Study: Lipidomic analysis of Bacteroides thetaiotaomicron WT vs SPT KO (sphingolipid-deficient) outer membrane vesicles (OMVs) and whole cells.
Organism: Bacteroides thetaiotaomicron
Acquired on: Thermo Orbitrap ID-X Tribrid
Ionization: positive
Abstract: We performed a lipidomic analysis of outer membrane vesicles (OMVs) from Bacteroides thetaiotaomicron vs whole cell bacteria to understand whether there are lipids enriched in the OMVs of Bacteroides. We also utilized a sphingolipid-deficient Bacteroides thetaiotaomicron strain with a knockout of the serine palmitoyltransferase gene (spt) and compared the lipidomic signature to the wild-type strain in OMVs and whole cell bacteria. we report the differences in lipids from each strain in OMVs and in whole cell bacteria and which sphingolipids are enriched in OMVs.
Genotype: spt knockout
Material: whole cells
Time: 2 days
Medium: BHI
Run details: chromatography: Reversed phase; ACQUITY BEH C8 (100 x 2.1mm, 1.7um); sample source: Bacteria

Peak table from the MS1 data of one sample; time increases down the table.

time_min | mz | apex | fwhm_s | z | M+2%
7.88 | 334.865 | 5.2e4 | 10 | - | -
7.89 | 536.854 | 5.0e4 | 11 | - | -
7.89 | 462.850 | 4.3e4 | 13 | - | -
7.89 | 452.870 | 1.7e5 | 70 | 1 | -
7.89 | 428.852 | 7.9e4 | 12 | - | -
7.89 | 485.857 | 4.2e4 | 11 | - | -
7.90 | 533.294 | 8.5e4 | 12 | - | -
7.90 | 874.545 | 6.0e4 | 3 | 1 | -
7.90 | 432.896 | 4.3e4 | 11 | - | -
7.91 | 270.921 | 1.4e5 | 12 | - | -
7.91 | 256.906 | 1.1e5 | 14 | - | -
7.91 | 470.840 | 5.2e4 | 12 | - | -
7.91 | 456.883 | 4.9e4 | 9 | - | -
7.91 | 454.867 | 1.3e5 | 16 | - | -
7.91 | 450.873 | 1.0e5 | 14 | - | -
7.91 | 454.851 | 9.0e4 | 11 | - | -
7.91 | 392.881 | 7.4e4 | 12 | - | -
7.91 | 488.900 | 5.5e4 | 9 | - | -
7.91 | 344.876 | 4.2e4 | 30 | - | -
7.92 | 581.421 | 2.5e5 | 4 | 1 | -
7.92 | 541.429 | 5.9e4 | 2 | - | -
7.92 | 350.893 | 5.2e4 | 10 | - | -
7.93 | 663.479 | 1.0e5 | 8 | - | -
7.93 | 619.491 | 7.4e4 | 6 | 1 | -
7.93 | 312.910 | 4.5e4 | 12 | - | -
7.94 | 578.409 | 4.7e4 | 6 | - | -
7.96 | 635.362 | 1.1e5 | 6 | 1 | -
7.96 | 906.401 | 5.5e4 | 4 | - | -
7.96 | 653.318 | 5.3e4 | 6 | - | -
7.96 | 535.274 | 4.7e4 | 6 | - | -
7.97 | 386.691 | 7.3e4 | 6 | - | -
7.97 | 759.419 | 7.1e4 | 4 | - | -
7.97 | 836.393 | 5.0e4 | 3 | - | -
7.97 | 577.444 | 4.6e4 | 3 | - | -
7.97 | 792.381 | 2.3e5 | 4 | 1 | -
7.97 | 860.369 | 1.5e5 | 4 | 1 | -
7.97 | 838.413 | 1.4e5 | 5 | 1 | -
7.97 | 1061.149 | 1.2e5 | 4 | 2 | -
7.97 | 363.688 | 1.1e5 | 4 | 2 | -
7.97 | 886.368 | 1.1e5 | 4 | 1 | -
